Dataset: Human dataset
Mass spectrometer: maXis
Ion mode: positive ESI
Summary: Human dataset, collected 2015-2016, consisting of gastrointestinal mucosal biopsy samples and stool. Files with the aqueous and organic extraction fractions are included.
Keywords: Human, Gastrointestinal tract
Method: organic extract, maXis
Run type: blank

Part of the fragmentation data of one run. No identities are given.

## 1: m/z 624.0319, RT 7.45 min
393.9696  0.03
413.9745  0.03
415.9721  0.03
455.9864  0.03
475.9917  0.03
477.9879  0.05
540.0049  0.13
541.0057  0.02
558.0136  0.05
622.0286  1.00
624.0331  0.03

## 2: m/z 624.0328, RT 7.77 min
289.9421  0.02
331.9529  0.02
351.9600  0.02
393.9692  0.04
413.9743  0.02
455.9859  0.04
475.9916  0.03
477.9877  0.06
540.0046  0.14
541.0053  0.02
558.0140  0.05
622.0289  1.00
624.0317  0.02

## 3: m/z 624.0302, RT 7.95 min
393.9690  0.03
413.9753  0.02
415.9719  0.02
455.9852  0.03
475.9920  0.03
477.9883  0.05
540.0042  0.12
558.0145  0.04
622.0288  1.00
624.0319  0.03

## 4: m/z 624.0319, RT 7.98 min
393.9690  0.04
413.9769  0.02
415.9719  0.03
455.9859  0.04
475.9930  0.04
477.9882  0.04
540.0049  0.13
558.0149  0.05
622.0287  1.00
624.0314  0.02

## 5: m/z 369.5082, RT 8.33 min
229.9167  0.95
245.9318  0.71
246.8068  0.77
247.9301  0.71
249.8389  0.52
254.9272  0.63
259.8510  0.51
267.9808  0.55
271.9298  0.99
279.8431  0.58
285.9445  0.64
289.0249  0.51
289.9359  0.76
297.9893  0.58
310.9891  0.57
311.9458  1.00
353.9558  0.84
355.9439  0.62

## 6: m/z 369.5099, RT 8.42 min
100.9936  0.41
106.9972  0.54
110.9814  0.39
120.9726  0.57
139.0471  0.49
159.9831  0.52
229.9247  0.97
232.8843  0.41
245.9380  0.42
247.9348  1.00
258.8541  0.50
265.9403  0.51
270.9705  0.40
289.9344  0.60
298.9818  0.80
313.9432  0.49

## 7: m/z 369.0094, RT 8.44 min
172.8601  0.91
180.9160  0.57
185.9502  0.57
212.9313  0.56
233.9746  0.78
239.8642  0.57
245.9361  0.79
247.9302  1.00
250.9143  0.59
254.0855  0.67
254.9237  0.80
269.9292  0.67
300.0705  0.59
302.0329  0.60
311.9443  0.59
313.9470  0.58
316.9922  0.56
320.8793  0.60
331.8168  0.66
353.9462  0.70
355.9545  0.63

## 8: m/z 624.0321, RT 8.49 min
393.9691  0.03
413.9748  0.02
455.9857  0.03
475.9920  0.03
477.9870  0.05
540.0048  0.12
558.0156  0.05
622.0284  1.00
624.0323  0.02

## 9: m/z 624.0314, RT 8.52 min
393.9690  0.03
455.9852  0.02
475.9912  0.03
477.9875  0.05
540.0048  0.13
558.0144  0.04
622.0287  1.00
624.0300  0.02

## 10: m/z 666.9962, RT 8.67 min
101.0737  0.04
222.9017  0.04
226.9231  0.04
285.0142  0.04
323.2769  0.04
336.7927  0.04
352.8368  0.04
402.1800  0.05
415.9785  0.07
452.8755  0.05
476.0044  0.05
505.2336  0.04
529.1913  0.04
540.0043  0.14
558.0275  0.08
578.9963  0.04
602.0190  0.06
602.0945  0.05
622.0272  1.00
622.1627  0.07
623.0323  0.22
624.0347  0.05

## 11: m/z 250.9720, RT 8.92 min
97.9664  0.08
113.9659  0.13
115.9587  1.00
116.9545  0.06
132.0312  0.09
133.9680  0.26
134.9710  0.07
135.9727  0.08
153.9789  0.06
160.9880  0.06
161.9807  0.06
173.8689  0.06
181.8960  0.07
184.9515  0.07
187.9125  0.09
190.8970  0.07
192.9375  0.09
193.9660  0.09
214.9317  0.08
216.8652  0.07
229.8669  0.08
231.8875  0.07

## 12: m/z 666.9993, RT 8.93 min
109.0404  0.05
160.9653  0.06
219.8406  0.06
247.9353  0.05
290.9238  0.05
415.9803  0.13
447.8091  0.05
455.9965  0.05
459.1703  0.05
477.0057  0.06
484.0366  0.05
513.7086  0.05
519.9887  0.07
539.9359  0.05
539.9987  0.15
558.0233  0.06
602.0203  0.10
604.0175  0.05
613.6109  0.05
622.0261  1.00
623.0284  0.32
624.0450  0.13

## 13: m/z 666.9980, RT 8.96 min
207.9488  0.03
266.9081  0.05
269.9367  0.03
275.8340  0.04
290.9103  0.03
320.9117  0.03
381.9239  0.03
415.9688  0.06
436.7774  0.03
540.0037  0.11
541.0140  0.03
558.0103  0.03
570.6467  0.03
571.6537  0.03
582.0438  0.03
612.9465  0.03
622.0264  1.00
622.1035  0.05
623.0314  0.13
624.4517  0.03
626.6243  0.03
633.9397  0.03

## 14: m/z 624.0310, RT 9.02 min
393.9684  0.04
455.9846  0.03
475.9918  0.03
477.9876  0.05
540.0040  0.13
558.0146  0.05
622.0285  1.00
624.0317  0.02

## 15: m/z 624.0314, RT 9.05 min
393.9692  0.03
455.9857  0.03
475.9918  0.03
477.9875  0.04
540.0036  0.13
558.0148  0.04
622.0287  1.00
624.0322  0.02

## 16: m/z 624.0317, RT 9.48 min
393.9691  0.04
413.9745  0.02
415.9716  0.02
455.9862  0.03
475.9920  0.03
477.9878  0.04
540.0045  0.11
558.0138  0.05
622.0284  1.00
624.0319  0.02

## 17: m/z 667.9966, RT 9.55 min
107.9659  0.10
288.9440  0.08
293.0401  0.07
302.8457  0.08
335.1605  0.08
339.2157  0.09
339.8054  0.08
377.0297  0.09
455.0058  0.08
476.0106  0.08
513.7450  0.08
518.0070  0.08
518.9937  0.07
530.8892  0.08
540.0145  0.09
541.0177  0.09
558.0163  0.11
566.7125  0.08
607.0457  0.08
622.0256  1.00
622.0966  0.12
623.0349  0.30

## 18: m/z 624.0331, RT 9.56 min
393.9696  0.03
413.9747  0.02
415.9705  0.02
455.9857  0.03
475.9924  0.03
477.9878  0.05
540.0048  0.11
558.0152  0.04
622.0286  1.00
624.0309  0.02

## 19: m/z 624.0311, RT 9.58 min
393.9684  0.04
413.9754  0.02
415.9717  0.02
455.9860  0.03
475.9925  0.03
477.9869  0.06
540.0046  0.13
558.0142  0.05
622.0289  1.00

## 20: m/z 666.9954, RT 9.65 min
117.9909  0.07
122.0323  0.07
136.0795  0.07
197.1407  0.07
284.9373  0.07
331.9442  0.07
335.8343  0.08
349.1953  0.07
352.9379  0.07
371.7875  0.07
412.9347  0.10
417.0609  0.08
429.9956  0.07
451.9626  0.07
498.7585  0.07
529.1693  0.07
539.9964  0.14
558.0240  0.07
621.0545  0.07
621.6491  0.07
622.0236  1.00
623.0316  0.19

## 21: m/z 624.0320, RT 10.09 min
393.9691  0.03
413.9767  0.03
415.9709  0.02
455.9868  0.03
475.9930  0.03
477.9881  0.05
540.0048  0.13
541.0069  0.02
558.0150  0.05
622.0287  1.00
624.0325  0.03

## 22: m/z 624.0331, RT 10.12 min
393.9695  0.04
413.9766  0.02
455.9861  0.03
475.9931  0.03
477.9887  0.05
540.0045  0.13
558.0148  0.05
622.0287  1.00
624.0321  0.02

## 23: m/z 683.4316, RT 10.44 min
122.0280  0.05
158.9668  0.04
161.0916  0.04
168.0399  0.04
184.0731  0.05
194.9420  0.04
199.0908  0.04
240.8817  0.04
242.0864  0.05
271.1468  0.05
271.8379  0.05
345.1764  0.04
350.8350  0.04
366.1444  0.05
370.1564  0.07
395.2441  0.05
447.7341  0.05
457.1840  0.05
471.9906  0.05
514.9942  0.04
561.9108  0.04
683.4313  1.00

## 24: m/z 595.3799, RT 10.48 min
157.0130  0.10
158.9944  0.10
184.8923  0.10
186.0834  0.10
186.9793  0.11
200.0342  0.10
243.1266  0.11
273.8736  0.10
290.1246  0.10
313.1611  0.10
315.1482  0.09
315.1799  0.09
371.0252  0.11
391.1472  0.11
415.2322  0.10
466.6552  0.11
475.1180  0.10
483.1892  0.10
505.1447  0.09
519.3156  0.12
549.0323  0.15
595.3786  1.00

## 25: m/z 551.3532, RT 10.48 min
142.0614  0.09
171.0629  0.08
171.0941  0.09
174.9849  0.08
184.0769  0.08
199.0992  0.07
207.1816  0.10
243.8711  0.08
281.1017  0.08
301.1376  0.10
309.1499  0.08
320.0189  0.09
352.8894  0.08
395.4875  0.08
462.7002  0.07
480.2662  0.08
482.1805  0.07
499.6690  0.07
544.4263  0.08
548.0499  0.07
548.8460  0.09
551.3521  1.00

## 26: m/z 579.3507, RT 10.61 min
103.0502  0.07
170.0512  0.08
171.1001  0.09
176.0627  0.10
194.9484  0.10
201.0851  0.08
212.9588  0.08
230.0823  0.08
245.0469  0.07
254.0966  0.07
265.0972  0.07
298.1198  0.07
301.1426  0.08
301.2305  0.10
302.1503  0.10
303.2244  0.08
309.2036  0.07
310.7890  0.07
333.2616  0.07
353.1449  0.08
400.0641  0.07
579.3524  1.00

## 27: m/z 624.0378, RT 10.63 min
393.9729  0.04
413.9780  0.03
415.9724  0.04
455.9890  0.04
475.9969  0.04
477.9922  0.07
540.0082  0.14
541.0093  0.02
558.0204  0.04
622.0334  1.00
624.0385  0.03

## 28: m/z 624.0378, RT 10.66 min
289.9449  0.02
331.9570  0.02
393.9729  0.04
413.9791  0.02
415.9743  0.02
455.9904  0.03
475.9965  0.04
477.9931  0.07
540.0103  0.14
558.0204  0.05
622.0347  1.00
624.0359  0.03

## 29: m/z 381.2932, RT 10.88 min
107.0814  0.71
109.1006  0.44
111.0774  0.47
111.1167  0.41
137.1304  0.37
149.1329  0.39
163.1414  0.38
176.9873  0.38
185.0089  0.59
193.1846  0.37
198.2204  0.52
203.0235  0.48
205.0764  0.44
214.2505  0.92
221.2234  0.38
226.2151  0.58
242.2818  0.38
251.1362  0.37
253.0392  0.42
277.0480  0.41
286.8067  0.55
321.3078  1.00

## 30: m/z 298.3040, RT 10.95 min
95.0902  0.08
100.0733  0.07
105.0695  0.08
115.9625  0.14
116.1043  0.13
137.1413  0.07
151.1164  0.07
158.1531  0.07
173.1357  0.07
202.8618  0.10
203.8895  0.07
210.8926  0.07
215.8866  0.08
221.8784  0.07
228.2298  0.09
228.8909  0.13
235.2376  0.07
239.9190  0.08
245.8856  0.08
256.2567  0.08
257.1367  0.09
298.3047  1.00

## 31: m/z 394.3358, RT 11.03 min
106.0615  0.04
134.0941  0.11
143.0010  0.03
149.0227  0.04
149.0579  0.03
168.0541  0.03
170.9939  0.04
173.0088  0.04
178.0814  0.03
185.0070  0.04
189.0078  0.05
190.0042  0.03
195.0614  0.03
195.1013  0.03
203.0178  0.03
223.1106  0.03
245.0247  0.03
253.8902  0.03
284.1295  0.03
296.1485  0.03
323.2547  0.03
394.3352  1.00

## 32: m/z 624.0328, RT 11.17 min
331.9532  0.03
393.9702  0.04
413.9735  0.02
415.9715  0.02
455.9877  0.03
475.9906  0.04
477.9883  0.06
540.0059  0.14
558.0144  0.05
622.0285  1.00
624.0345  0.04

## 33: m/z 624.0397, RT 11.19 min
393.9775  0.04
413.9805  0.02
455.9915  0.03
475.9994  0.02
477.9924  0.06
540.0125  0.13
558.0223  0.05
622.0363  1.00
624.0392  0.03

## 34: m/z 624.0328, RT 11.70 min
331.9537  0.03
393.9699  0.04
413.9761  0.02
415.9711  0.03
455.9841  0.03
475.9917  0.03
477.9881  0.07
540.0054  0.12
541.0067  0.02
558.0159  0.05
622.0285  1.00
624.0333  0.03

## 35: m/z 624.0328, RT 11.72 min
331.9532  0.02
393.9692  0.03
413.9760  0.02
415.9722  0.02
455.9865  0.03
475.9923  0.04
477.9887  0.06
540.0047  0.13
558.0140  0.05
622.0287  1.00
624.0314  0.03

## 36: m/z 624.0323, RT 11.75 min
331.9531  0.02
393.9702  0.04
413.9772  0.03
415.9732  0.03
455.9864  0.02
475.9934  0.03
477.9893  0.06
540.0048  0.15
558.0139  0.05
622.0286  1.00
624.0312  0.03

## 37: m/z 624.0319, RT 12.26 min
393.9693  0.02
455.9860  0.03
475.9923  0.03
477.9866  0.05
540.0046  0.12
558.0143  0.04
622.0289  1.00
624.0315  0.02

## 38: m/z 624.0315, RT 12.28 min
393.9695  0.03
413.9742  0.02
455.9852  0.03
475.9917  0.03
477.9871  0.06
540.0048  0.12
558.0127  0.04
622.0283  1.00
624.0317  0.02

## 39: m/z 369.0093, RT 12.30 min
111.9510  0.54
124.0850  0.86
186.9627  0.75
198.8689  0.55
232.8844  0.52
247.9363  1.00
249.9160  0.55
265.9398  0.78
271.9344  0.72
276.9905  0.65
284.8630  0.53
288.9944  0.55
313.9427  0.58
316.9471  0.55
324.8189  0.57
327.9935  0.61

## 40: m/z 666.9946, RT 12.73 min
245.9362  0.05
248.9052  0.05
302.8247  0.07
337.2048  0.07
338.1728  0.05
350.6706  0.06
367.2171  0.05
388.7832  0.06
395.9811  0.05
400.7976  0.05
415.9637  0.06
444.7101  0.07
450.0454  0.05
457.9810  0.05
490.2576  0.05
540.0110  0.10
541.9885  0.05
602.0165  0.19
621.9505  0.06
622.0264  1.00
623.0305  0.27
624.0324  0.06

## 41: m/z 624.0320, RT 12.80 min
393.9696  0.03
455.9850  0.02
475.9918  0.03
477.9875  0.05
540.0038  0.11
558.0148  0.04
622.0285  1.00
624.0338  0.02

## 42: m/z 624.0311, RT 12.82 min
393.9692  0.04
455.9853  0.02
475.9922  0.03
477.9877  0.04
540.0042  0.11
558.0135  0.04
622.0285  1.00
624.0313  0.02

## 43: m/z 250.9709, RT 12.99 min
99.9874  0.10
113.9597  0.09
114.9646  0.10
115.9592  1.00
116.9609  0.08
131.0599  0.09
133.9697  0.40
136.0631  0.10
145.0189  0.08
146.9763  0.10
151.1114  0.09
152.9471  0.08
157.8957  0.07
160.0586  0.07
166.9196  0.09
168.9238  0.08
196.9896  0.08
202.9742  0.08
222.9104  0.08
229.9482  0.08
231.8905  0.10
241.8138  0.08

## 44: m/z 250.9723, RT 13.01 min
97.9919  0.07
109.9681  0.07
113.9625  0.13
115.9591  1.00
116.9673  0.09
118.9556  0.08
124.9900  0.07
129.0041  0.07
133.9698  0.46
135.9054  0.08
141.9995  0.07
146.8872  0.06
156.8932  0.08
158.9790  0.06
164.9234  0.07
172.8612  0.07
188.9684  0.08
194.9250  0.08
205.0183  0.07
207.8713  0.07
211.8277  0.07
248.8531  0.08

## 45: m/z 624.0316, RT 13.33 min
393.9681  0.03
413.9758  0.02
455.9854  0.03
475.9918  0.03
477.9889  0.05
540.0044  0.13
558.0139  0.04
622.0287  1.00
624.0320  0.02

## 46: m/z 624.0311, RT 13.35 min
393.9690  0.04
413.9752  0.02
415.9706  0.02
455.9854  0.03
475.9922  0.03
477.9874  0.05
540.0045  0.12
558.0146  0.05
622.0283  1.00
624.0311  0.02

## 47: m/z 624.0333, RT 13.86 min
331.9537  0.02
393.9701  0.03
415.9710  0.02
455.9855  0.03
475.9922  0.04
477.9888  0.05
540.0042  0.13
558.0153  0.05
622.0284  1.00
624.0334  0.02

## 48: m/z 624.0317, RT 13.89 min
331.9538  0.02
393.9702  0.04
413.9756  0.02
455.9863  0.03
475.9944  0.03
477.9881  0.05
540.0054  0.13
541.0067  0.02
558.0156  0.04
622.0288  1.00
624.0344  0.02

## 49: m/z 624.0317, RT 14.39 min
393.9698  0.05
413.9767  0.02
455.9867  0.03
475.9918  0.04
477.9885  0.06
540.0052  0.14
558.0154  0.04
622.0290  1.00
624.0309  0.02

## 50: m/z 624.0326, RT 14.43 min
331.9536  0.02
393.9690  0.04
413.9768  0.02
415.9695  0.02
455.9850  0.03
475.9918  0.04
477.9881  0.05
540.0046  0.13
558.0146  0.04
622.0281  1.00
624.0335  0.03

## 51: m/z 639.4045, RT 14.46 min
131.0329  0.10
161.1345  0.14
183.1719  0.09
214.0150  0.12
239.0496  0.08
259.1138  0.08
310.9244  0.08
334.1607  0.08
335.1228  0.07
339.1836  0.08
342.2209  0.07
344.8293  0.08
354.9836  0.11
371.1905  0.08
380.8646  0.08
386.7409  0.08
402.2481  0.09
486.8841  0.08
536.9985  0.09
563.3441  0.08
569.6221  0.10
639.4037  1.00

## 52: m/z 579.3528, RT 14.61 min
133.9351  0.08
170.0960  0.07
184.8895  0.08
191.9165  0.07
212.9626  0.08
227.1948  0.08
244.0905  0.07
254.3164  0.07
285.9506  0.07
301.1441  0.14
305.2470  0.08
311.2601  0.09
318.8918  0.09
320.8080  0.08
344.7917  0.07
359.1522  0.07
402.2157  0.09
466.7364  0.07
498.3855  0.07
513.7318  0.09
524.4559  0.07
579.3525  1.00

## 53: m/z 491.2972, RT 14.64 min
156.1429  0.08
208.0299  0.10
211.0973  0.08
223.1192  0.08
227.9941  0.07
235.9867  0.08
244.9220  0.08
251.9651  0.08
293.2214  0.08
305.2487  0.09
327.2357  0.11
365.1557  0.10
366.6945  0.09
372.7166  0.07
400.7237  0.07
403.7105  0.09
404.7019  0.11
413.3133  0.07
416.0802  0.07
423.7133  0.09
442.7231  0.07
491.2965  1.00

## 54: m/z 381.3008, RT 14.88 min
97.0726  0.83
107.0851  0.51
114.0996  0.50
116.9668  0.60
121.1046  0.69
122.9733  0.55
128.0234  0.50
135.1208  0.62
137.1337  0.58
141.1383  0.51
142.1247  0.50
149.1310  1.00
156.1419  0.53
165.0687  0.55
165.1683  0.60
169.1052  0.56
187.0115  0.92
191.1991  0.57
333.8306  0.67
335.2922  0.53
338.3456  0.54
362.4042  0.59

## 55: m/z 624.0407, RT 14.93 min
331.9578  0.02
393.9762  0.03
413.9809  0.02
415.9784  0.02
475.9997  0.04
477.9950  0.05
540.0134  0.11
558.0233  0.04
622.0387  1.00
624.0414  0.04

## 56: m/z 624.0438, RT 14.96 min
331.9594  0.02
393.9759  0.04
413.9831  0.02
415.9803  0.02
455.9941  0.04
476.0008  0.04
477.9958  0.05
540.0144  0.15
541.0159  0.03
558.0243  0.05
622.0405  1.00
624.0439  0.02

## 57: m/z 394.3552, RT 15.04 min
115.9663  0.03
133.9326  0.04
134.0993  0.25
135.1014  0.03
167.0379  0.07
170.9920  0.04
171.9313  0.04
174.9952  0.07
185.0197  0.03
186.0310  0.03
189.0107  0.06
199.0002  0.04
199.0305  0.04
203.0405  0.03
210.1470  0.04
211.1278  0.04
213.0480  0.05
235.2107  0.04
310.8163  0.04
322.2641  0.03
324.2763  0.04
394.3539  1.00

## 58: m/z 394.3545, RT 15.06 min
106.0696  0.02
115.9620  0.03
128.0001  0.02
133.0231  0.03
134.1000  0.22
140.9935  0.03
156.9778  0.02
158.9970  0.02
163.0038  0.02
170.9999  0.03
174.9944  0.02
177.0090  0.02
185.0079  0.02
185.0967  0.02
186.9864  0.02
199.0298  0.02
227.1832  0.02
239.1166  0.02
279.1237  0.02
323.2630  0.05
324.2711  0.03
394.3540  1.00

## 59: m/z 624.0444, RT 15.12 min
331.9567  0.02
393.9749  0.04
413.9813  0.02
415.9788  0.03
455.9936  0.04
476.0000  0.04
477.9948  0.06
540.0140  0.13
558.0255  0.05
622.0386  1.00
624.0415  0.04

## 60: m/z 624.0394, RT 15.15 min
331.9561  0.02
393.9740  0.03
413.9822  0.02
415.9755  0.03
455.9915  0.03
475.9952  0.03
477.9938  0.06
540.0098  0.17
558.0206  0.05
622.0345  1.00
624.0400  0.03

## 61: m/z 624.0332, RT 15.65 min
331.9529  0.03
393.9697  0.03
413.9761  0.02
455.9856  0.03
475.9930  0.03
477.9872  0.05
540.0051  0.13
558.0143  0.05
622.0288  1.00
624.0312  0.02

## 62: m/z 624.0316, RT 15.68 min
331.9542  0.02
393.9688  0.03
413.9753  0.02
455.9859  0.04
475.9910  0.04
477.9870  0.07
540.0049  0.14
541.0030  0.02
558.0154  0.05
622.0286  1.00
624.0326  0.03

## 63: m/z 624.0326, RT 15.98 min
393.9696  0.03
455.9861  0.02
475.9918  0.03
477.9879  0.04
540.0043  0.10
558.0154  0.04
622.0292  1.00
624.0320  0.02
